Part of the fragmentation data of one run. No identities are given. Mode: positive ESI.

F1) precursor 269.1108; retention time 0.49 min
83.061	8.7
85.087	8.1
87.099	7.3
93.047	7.6
109.080	7.3
110.036	19.6
110.071	15.1
136.061	8.2
137.046	100.0
138.049	16.8
140.064	6.8
141.069	6.8
165.069	6.7
178.169	8.1
179.038	6.9
189.066	6.8
193.076	10.9
211.112	6.7

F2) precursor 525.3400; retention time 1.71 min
110.077	17.2
111.072	16.1
147.115	14.0
169.981	17.6
174.104	14.4
185.164	28.8
199.068	42.6
211.150	15.9
212.125	14.4
244.164	14.6
296.093	17.4
313.063	17.0
313.113	15.5
314.060	14.4
315.063	14.2
341.215	100.0
429.228	14.4
516.287	14.0

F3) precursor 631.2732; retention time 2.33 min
102.061	12.5
120.054	11.4
199.108	21.1
227.081	10.5
229.120	10.2
240.136	11.6
246.094	11.7
263.107	100.0
264.107	12.8
265.100	14.7
315.089	10.5
351.159	18.1
366.172	11.9
374.134	10.5
447.132	10.3
483.227	11.4
501.222	13.4
631.281	55.4

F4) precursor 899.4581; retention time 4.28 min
204.087	19.6
230.111	15.6
283.136	14.6
326.206	17.8
333.178	13.6
360.187	35.8
529.258	17.4
552.376	22.9
698.394	27.1
774.713	13.6
781.453	16.6
855.429	13.6
856.433	17.2
896.318	16.6
896.413	16.6
896.507	18.0
897.562	16.4
899.459	100.0

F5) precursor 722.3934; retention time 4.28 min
116.071	17.1
217.134	15.3
229.151	44.9
230.119	12.7
263.136	22.7
274.093	20.2
275.095	15.2
279.106	11.9
312.187	13.3
326.205	15.8
331.153	12.1
360.191	21.8
361.191	19.3
383.230	14.1
548.216	13.1
552.357	16.9
610.346	13.7
722.395	100.0

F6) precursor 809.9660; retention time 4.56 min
126.054	17.0
159.187	20.2
162.054	17.2
195.117	21.6
200.142	16.2
229.155	37.7
229.199	18.3
230.107	19.1
263.132	24.5
360.191	100.0
361.196	21.8
362.193	20.8
459.266	16.4
531.282	17.2
565.347	21.3
574.659	16.2
714.136	19.4
803.618	16.4

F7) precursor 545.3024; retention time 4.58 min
86.099	15.3
121.889	16.6
169.130	13.6
200.159	17.0
201.125	34.7
229.154	100.0
230.147	13.2
235.139	25.3
300.193	25.8
328.164	13.4
350.147	13.6
370.656	15.3
383.230	28.1
384.236	19.8
412.060	17.9
428.747	13.6
439.099	19.6
490.725	13.4

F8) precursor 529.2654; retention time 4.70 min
130.063	14.2
135.149	5.6
140.072	4.7
154.969	4.9
155.083	10.9
210.126	4.8
227.117	100.0
228.123	16.8
229.153	7.5
237.158	4.7
244.155	5.0
254.233	5.3
255.113	83.9
256.118	8.0
257.127	9.6
283.107	20.7
340.912	5.0
365.035	4.7

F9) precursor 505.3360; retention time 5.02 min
110.073	10.5
120.086	12.0
150.018	12.0
173.129	13.2
192.960	10.0
193.134	10.0
196.084	13.8
196.812	10.5
233.966	10.9
254.164	11.2
258.109	10.5
264.174	12.0
269.964	10.9
318.135	11.4
319.153	9.8
374.966	11.6
393.174	12.7
505.333	100.0

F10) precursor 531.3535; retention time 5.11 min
110.071	16.7
133.084	13.6
153.131	13.1
161.023	16.0
164.021	12.7
196.081	16.3
208.136	15.1
229.156	25.6
235.117	38.1
236.133	16.3
267.038	17.4
310.998	12.5
313.172	13.6
363.923	12.7
382.957	14.7
442.115	13.8
513.334	12.5
531.352	100.0

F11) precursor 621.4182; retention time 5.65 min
99.081	12.0
132.986	10.8
149.012	11.8
209.179	9.5
217.133	11.7
222.943	10.4
230.773	10.6
235.151	11.3
296.062	9.7
298.977	10.1
336.953	12.6
377.195	9.9
392.198	11.8
395.219	11.7
419.206	10.9
453.093	11.1
578.612	10.6
621.418	100.0

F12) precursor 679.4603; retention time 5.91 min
175.131	10.5
181.089	7.9
205.105	8.1
246.138	10.4
333.078	8.4
371.215	13.1
421.104	10.2
437.879	8.4
437.983	9.7
469.000	9.4
476.981	9.4
496.945	9.7
498.945	10.2
561.365	8.9
567.955	8.1
585.412	8.1
665.258	8.6
679.460	100.0

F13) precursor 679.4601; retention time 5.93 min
115.037	10.0
115.080	10.8
120.988	10.9
193.106	10.6
332.954	13.9
333.023	11.4
398.204	10.8
450.181	9.4
455.071	10.6
458.699	9.8
495.134	9.8
497.920	11.7
504.944	9.8
525.948	9.4
567.060	10.2
587.950	9.7
595.513	9.2
679.460	100.0

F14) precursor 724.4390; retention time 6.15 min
107.968	5.1
109.979	6.4
223.207	5.8
295.081	7.6
303.780	5.4
307.990	6.8
315.089	5.6
327.934	5.7
437.192	100.0
437.263	9.0
438.194	44.3
439.200	11.1
469.133	5.5
490.231	5.5
503.002	6.4
516.855	5.4
680.510	6.5
719.292	5.7

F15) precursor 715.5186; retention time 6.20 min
117.091	17.1
135.001	14.2
152.007	13.0
154.087	15.4
161.049	18.3
164.985	17.4
175.076	16.6
175.130	20.5
195.006	16.6
233.174	15.2
284.282	12.7
299.305	100.0
300.307	31.1
377.824	14.2
438.241	12.7
449.015	13.5
493.199	17.4
681.030	16.4

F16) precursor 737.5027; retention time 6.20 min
117.092	11.0
118.093	8.5
159.127	9.1
173.127	9.2
323.306	14.6
437.198	21.7
438.193	8.9
444.183	11.7
452.869	8.9
453.165	10.7
490.140	8.9
493.861	10.8
514.523	9.6
522.976	9.6
565.518	11.9
687.760	10.1
722.566	12.1
737.502	100.0

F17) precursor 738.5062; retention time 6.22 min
115.044	24.7
132.986	23.3
169.024	24.0
193.012	17.6
217.084	20.6
223.044	17.6
323.312	17.6
359.222	18.6
396.192	21.3
437.194	39.2
439.199	20.3
450.756	18.6
461.283	18.9
566.520	18.2
631.628	18.2
633.263	18.2
683.423	19.6
738.505	100.0

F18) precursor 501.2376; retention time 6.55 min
103.078	14.2
122.095	14.9
219.831	16.1
224.132	15.4
277.048	15.8
314.980	15.4
317.145	26.2
318.150	22.9
319.153	14.2
326.152	14.2
335.154	100.0
336.153	22.0
353.161	46.1
357.156	13.5
369.050	15.6
409.189	53.4
410.191	15.1
411.193	13.2

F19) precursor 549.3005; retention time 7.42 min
104.992	28.4
140.067	7.8
149.019	11.4
163.113	7.5
176.066	8.6
233.114	16.6
237.109	8.6
242.292	9.5
304.301	7.7
351.159	8.1
378.783	8.2
379.169	100.0
379.302	9.5
380.173	31.5
381.178	12.1
382.856	8.0
425.243	8.6
549.303	11.9

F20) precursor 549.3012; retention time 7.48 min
104.990	6.6
132.997	6.8
149.016	6.9
185.091	7.1
215.103	6.6
233.111	9.1
253.126	6.6
281.246	8.3
292.145	6.4
353.196	6.4
361.153	6.6
379.169	100.0
380.169	22.7
385.228	7.9
405.076	6.6
420.190	10.2
475.267	7.8
547.514	6.6

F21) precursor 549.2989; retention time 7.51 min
104.994	7.8
117.093	7.3
134.925	7.0
137.981	7.6
165.092	7.6
233.109	18.1
235.092	7.2
236.863	7.2
262.190	7.9
279.163	6.8
317.216	7.5
371.164	6.4
378.879	8.9
379.168	100.0
380.169	13.4
380.235	7.8
457.188	9.2
475.206	6.5

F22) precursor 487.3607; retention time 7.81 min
139.003	7.8
140.067	9.5
177.104	9.1
187.109	11.9
187.948	10.6
199.139	9.0
206.997	11.6
221.018	9.9
283.264	8.6
326.974	8.8
371.159	7.5
377.249	11.4
393.048	7.8
415.096	10.1
429.319	11.4
435.233	10.3
459.334	8.2
487.363	100.0

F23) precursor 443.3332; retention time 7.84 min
95.097	14.2
108.084	13.0
131.071	10.4
136.124	11.3
176.066	11.7
257.085	13.2
272.032	14.6
274.944	10.6
296.907	11.9
319.899	13.0
339.325	10.8
371.119	10.8
379.178	11.3
397.288	10.8
398.768	12.7
399.113	13.0
441.413	14.6
443.335	100.0

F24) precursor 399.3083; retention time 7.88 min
63.925	8.4
163.002	8.4
169.018	10.3
204.047	10.3
204.988	9.9
213.947	8.6
214.060	8.4
235.078	9.0
239.247	13.9
257.966	9.4
291.120	9.9
296.298	8.8
310.284	11.3
311.283	13.5
340.369	17.0
379.317	7.8
396.346	8.2
399.307	100.0

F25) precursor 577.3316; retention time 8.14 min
76.096	10.1
84.083	11.6
104.993	22.2
138.954	12.9
220.979	10.3
233.116	26.5
261.141	11.4
269.030	10.6
317.680	9.3
319.206	11.0
379.168	100.0
380.174	15.5
381.163	9.7
407.198	69.0
407.262	11.4
408.198	11.4
501.323	11.8
535.316	11.0

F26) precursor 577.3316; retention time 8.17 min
104.991	7.1
117.091	6.5
149.018	12.6
161.064	8.0
199.153	10.0
200.150	7.3
262.150	6.6
310.007	7.0
318.922	6.9
361.164	7.9
379.171	100.0
380.172	22.5
381.175	15.8
406.446	8.1
407.202	43.7
408.201	11.0
409.212	7.4
577.330	13.5

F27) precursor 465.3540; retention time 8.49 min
108.100	8.0
109.103	6.4
112.915	8.6
135.006	7.7
136.071	9.6
166.983	8.7
175.036	8.5
229.054	7.9
230.154	7.5
333.241	7.3
340.982	7.2
353.227	9.7
355.070	7.7
368.353	18.3
398.192	6.2
398.359	9.7
417.887	6.2
465.354	100.0

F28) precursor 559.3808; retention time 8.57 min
101.896	16.4
126.070	17.2
137.137	11.5
145.099	13.1
181.159	27.2
184.893	14.9
242.849	14.1
242.889	14.6
242.933	13.8
263.861	12.6
283.056	11.0
312.300	12.0
362.242	11.5
378.230	11.5
470.319	17.4
519.258	11.5
557.293	14.6
559.378	100.0

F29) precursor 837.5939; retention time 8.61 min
97.102	14.9
267.112	17.5
301.114	27.1
346.798	16.6
363.021	15.5
391.303	14.3
441.207	20.1
448.103	13.7
450.994	16.6
456.228	16.6
468.194	14.3
508.182	20.1
537.486	100.0
538.488	30.6
538.590	15.2
548.788	14.6
576.837	21.3
748.478	15.7

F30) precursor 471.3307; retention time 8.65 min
111.041	14.2
135.009	19.0
164.917	13.5
175.031	11.4
184.978	11.6
210.051	18.5
223.056	17.8
244.880	13.0
251.043	12.3
297.100	12.1
311.290	10.4
343.137	12.3
377.238	12.6
413.270	10.7
422.048	13.5
429.282	12.3
448.181	13.3
471.334	100.0

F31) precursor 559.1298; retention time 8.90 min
89.057	10.5
90.067	13.9
155.071	10.7
159.142	11.1
209.197	12.6
217.216	12.4
222.137	9.8
240.852	13.1
286.849	12.4
300.081	10.7
301.060	11.1
373.102	11.5
386.768	10.0
417.047	10.9
455.177	10.9
474.221	10.2
534.228	10.5
559.127	100.0

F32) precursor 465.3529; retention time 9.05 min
148.042	8.5
177.019	9.5
182.152	12.8
190.046	10.9
191.103	12.5
203.037	8.3
208.110	10.1
240.762	12.8
261.116	8.5
291.234	11.5
306.205	11.7
329.022	8.3
336.179	8.5
340.992	13.4
353.169	9.7
353.233	11.1
463.293	9.1
465.351	100.0

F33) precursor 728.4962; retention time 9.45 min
175.138	10.7
186.124	18.0
195.010	17.7
210.112	11.0
331.730	15.5
458.266	12.7
537.490	15.1
586.510	10.7
589.521	21.8
591.531	13.0
683.462	19.0
684.475	12.7
685.436	100.0
686.444	44.7
687.449	13.5
718.052	11.0
726.506	40.4
728.494	38.7

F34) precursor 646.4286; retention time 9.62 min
87.049	15.4
89.066	15.0
98.926	15.0
118.998	13.8
130.158	13.8
135.020	13.6
216.097	14.8
223.100	13.2
234.150	21.0
261.982	13.2
280.154	19.3
298.169	13.8
455.741	13.4
474.279	15.6
586.406	22.6
587.411	17.1
607.609	14.0
646.422	100.0

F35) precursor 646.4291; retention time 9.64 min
131.089	11.1
184.891	10.6
202.876	11.1
207.133	12.3
230.975	11.4
234.146	13.4
280.151	11.4
281.158	11.8
339.252	10.6
362.150	17.1
474.278	11.1
475.272	12.8
478.324	12.4
534.312	15.4
586.410	20.1
589.370	13.8
642.984	11.9
646.433	100.0

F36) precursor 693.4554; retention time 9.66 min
123.124	9.4
209.076	6.1
211.099	8.1
227.132	5.8
251.134	5.9
342.784	5.8
437.213	14.1
505.349	17.2
506.345	5.8
507.355	5.8
549.490	7.9
551.503	18.8
552.506	9.1
553.542	5.8
689.481	6.3
691.454	8.5
691.921	7.6
693.453	100.0

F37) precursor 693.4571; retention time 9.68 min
85.104	11.0
143.109	11.1
151.982	10.5
178.910	10.3
190.900	10.5
211.086	11.8
227.128	10.2
240.238	10.7
252.248	11.1
418.266	13.1
443.785	11.1
505.350	18.7
551.501	64.7
552.498	28.0
579.325	10.5
690.440	27.5
691.453	22.8
693.454	100.0

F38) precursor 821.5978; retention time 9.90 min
101.059	11.1
132.072	11.8
132.113	12.7
134.088	14.8
178.118	16.2
186.115	10.3
286.834	11.6
363.097	12.4
384.254	11.1
413.263	16.4
414.272	10.7
545.934	11.6
564.506	10.9
580.545	14.8
703.429	10.9
718.509	11.4
719.960	11.1
821.597	100.0

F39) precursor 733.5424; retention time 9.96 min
95.091	12.7
115.073	13.3
123.118	17.7
132.093	15.5
195.000	18.6
200.096	12.0
200.122	16.7
214.075	12.5
251.004	10.8
257.257	13.5
264.863	10.6
289.192	11.4
304.855	11.6
378.248	13.1
480.247	10.6
591.523	17.6
697.357	10.6
733.546	100.0

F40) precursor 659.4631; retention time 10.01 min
203.885	22.9
242.846	16.3
294.163	16.3
303.714	15.7
352.811	16.6
353.207	16.9
380.739	16.3
396.211	17.1
397.291	16.9
402.926	20.9
480.151	16.3
548.170	16.6
577.457	18.3
600.490	16.9
656.492	24.6
657.364	23.7
657.418	17.7
659.459	100.0

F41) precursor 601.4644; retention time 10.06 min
117.095	11.3
162.052	13.4
180.873	10.2
180.899	10.9
189.010	10.9
261.050	10.2
286.270	9.6
365.108	9.5
386.764	9.3
413.935	10.9
421.251	9.8
474.324	10.0
481.394	9.5
557.454	9.5
598.471	10.0
599.427	11.1
599.561	10.6
601.467	100.0

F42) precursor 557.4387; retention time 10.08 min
82.947	10.0
90.976	13.0
184.899	9.5
195.059	9.0
218.075	10.0
223.053	8.9
227.229	11.4
285.123	9.0
338.991	9.4
353.215	10.2
353.256	10.2
516.332	13.2
519.362	9.5
554.860	9.2
555.268	10.0
555.390	12.0
555.450	12.5
557.438	100.0

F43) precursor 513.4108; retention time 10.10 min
103.041	6.8
107.968	6.3
176.062	5.6
184.886	5.4
212.240	5.8
225.981	6.0
226.011	5.5
256.269	8.4
283.280	5.8
284.182	5.1
345.120	5.4
427.804	5.7
469.305	6.4
494.289	5.1
510.588	5.6
511.766	8.2
511.829	13.6
513.411	100.0

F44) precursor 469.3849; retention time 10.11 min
83.047	7.7
95.085	8.9
189.015	8.1
191.986	8.0
198.962	7.7
233.143	8.9
242.960	8.9
255.128	9.4
298.334	7.7
321.234	10.5
323.296	7.4
365.207	8.1
383.019	8.0
407.179	10.0
430.250	8.8
466.854	9.5
467.353	7.0
469.383	100.0

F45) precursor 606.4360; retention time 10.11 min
58.934	14.4
131.089	14.9
189.129	13.0
218.128	13.0
276.159	23.1
304.153	13.9
322.162	100.0
323.168	39.9
343.243	15.3
371.165	13.7
372.238	14.6
389.344	17.9
435.294	18.4
546.415	14.1
603.319	15.8
603.403	15.6
603.476	15.8
606.443	13.0

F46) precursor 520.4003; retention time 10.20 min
90.984	21.0
118.061	17.9
149.098	33.5
162.085	16.5
191.105	22.7
208.133	17.0
209.110	26.7
219.108	23.0
250.144	100.0
258.825	15.9
263.193	17.9
278.139	25.0
296.150	46.3
367.189	19.3
408.275	38.1
409.264	16.8
518.856	18.8
520.401	59.4

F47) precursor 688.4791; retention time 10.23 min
157.123	13.0
176.060	11.8
177.117	12.8
181.943	13.2
184.211	12.0
206.139	12.2
235.157	12.0
269.102	13.6
284.815	14.2
382.218	12.2
382.891	11.8
415.228	13.2
470.702	13.6
551.495	24.4
685.429	32.5
686.454	41.3
686.794	12.8
688.471	100.0

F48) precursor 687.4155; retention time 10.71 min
117.089	12.1
176.037	14.1
176.066	29.2
195.109	15.6
242.277	11.9
243.944	13.2
244.162	12.8
258.170	16.2
273.027	14.1
286.987	13.2
302.200	13.6
414.206	12.1
517.205	12.1
523.081	12.3
534.339	14.1
684.451	19.0
685.434	24.9
687.417	100.0

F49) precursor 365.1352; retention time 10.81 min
90.977	67.1
109.885	85.5
158.962	57.9
160.036	47.4
161.064	44.7
162.045	43.4
166.160	59.2
176.148	100.0
183.182	56.6
184.163	34.2
189.029	68.4
237.103	61.9
284.296	81.6
319.122	50.0
349.328	75.0
350.330	40.8

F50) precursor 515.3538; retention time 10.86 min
90.976	13.0
107.975	14.1
135.082	10.3
176.072	10.7
184.904	11.2
203.099	11.0
205.087	12.8
244.857	10.5
256.247	11.2
263.024	12.0
310.093	11.0
378.337	15.2
449.349	10.7
459.332	12.2
469.311	18.1
513.410	22.9
513.515	13.1
515.352	100.0

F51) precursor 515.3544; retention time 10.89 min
90.976	13.0
125.061	12.8
152.146	16.6
160.038	12.6
175.025	13.5
176.067	23.4
184.894	23.0
237.111	13.7
243.943	13.7
269.872	12.6
298.916	14.2
312.718	12.8
314.020	13.5
336.802	15.3
375.046	13.5
413.243	13.0
470.315	13.5
515.350	100.0

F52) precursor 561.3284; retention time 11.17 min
128.173	13.3
175.035	16.2
184.925	18.3
233.135	15.4
235.167	15.4
242.014	12.8
275.992	13.0
284.159	15.2
330.085	13.0
339.982	12.8
340.918	18.1
389.338	13.6
502.399	13.6
515.326	13.3
543.366	14.1
559.381	47.1
559.519	82.2
561.328	100.0

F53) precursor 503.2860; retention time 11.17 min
162.904	14.7
163.112	14.5
176.069	18.7
202.914	15.9
225.110	16.1
230.988	11.5
233.029	11.2
240.908	13.1
249.183	11.0
360.894	12.4
415.223	14.0
438.218	15.6
443.184	11.5
454.288	14.5
457.276	15.0
501.228	14.3
501.333	19.6
503.287	100.0

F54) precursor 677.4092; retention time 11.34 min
87.048	18.2
106.967	22.7
132.105	27.8
176.068	25.1
177.096	18.6
198.954	24.4
210.054	20.6
218.984	20.3
287.984	19.6
329.117	18.6
471.264	21.0
573.031	19.2
589.383	18.2
595.484	19.6
607.399	24.4
610.480	20.3
629.531	18.6
677.411	100.0

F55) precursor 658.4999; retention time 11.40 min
130.862	9.0
131.069	9.4
158.963	7.5
166.087	10.0
208.897	7.8
216.926	8.5
226.949	18.3
262.200	10.8
287.991	10.3
370.240	7.9
384.065	8.8
407.186	8.1
432.230	9.5
516.827	8.5
544.352	10.7
545.373	7.8
656.485	22.0
658.501	100.0

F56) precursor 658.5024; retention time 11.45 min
137.825	11.4
140.044	9.0
163.061	9.1
174.046	8.5
175.031	10.0
216.921	15.9
225.083	9.1
250.926	9.6
252.886	9.7
264.120	11.2
370.790	8.8
370.981	8.7
390.809	8.8
473.385	8.2
546.378	25.8
612.456	8.2
656.480	12.1
658.498	100.0

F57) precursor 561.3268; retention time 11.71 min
136.008	12.6
241.102	13.4
282.284	14.4
311.314	14.2
324.298	13.9
420.235	12.0
448.306	11.8
457.282	23.0
501.038	15.0
513.372	17.9
515.318	45.5
515.371	12.8
516.314	15.2
536.849	15.5
547.314	14.7
559.389	100.0
559.509	44.4
561.329	98.4

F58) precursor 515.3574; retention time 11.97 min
98.887	11.7
107.965	13.3
120.984	11.9
162.047	13.0
172.978	15.1
176.065	57.0
212.102	11.0
233.226	13.3
243.845	13.3
252.962	11.0
256.264	13.3
309.193	12.6
313.976	11.9
357.860	11.9
427.275	14.6
433.287	15.6
470.316	11.4
515.356	100.0

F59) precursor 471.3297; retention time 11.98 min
90.973	17.2
134.021	17.2
176.063	13.9
185.888	16.5
187.172	15.2
193.117	14.1
200.952	13.6
204.058	14.6
216.923	24.7
249.059	13.6
300.680	15.7
337.106	14.6
373.182	13.6
405.176	13.1
422.239	15.7
425.320	13.4
469.379	21.3
471.328	100.0

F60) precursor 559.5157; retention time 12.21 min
82.946	27.4
93.071	31.9
134.999	24.3
152.974	26.5
158.920	32.7
162.999	25.2
176.068	27.9
216.926	46.0
218.926	31.4
226.956	26.5
334.899	24.8
365.212	24.8
493.023	33.6
515.306	26.5
516.315	26.5
518.821	35.8
557.413	25.2
559.514	100.0

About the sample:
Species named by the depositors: Homo sapiens
Instrument: maXis
Preparation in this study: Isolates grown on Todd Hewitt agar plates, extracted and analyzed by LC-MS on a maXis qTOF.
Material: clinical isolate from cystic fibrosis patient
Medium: Todd Hewitt agar
Dataset: CF Strains Todd Hewitt Agar
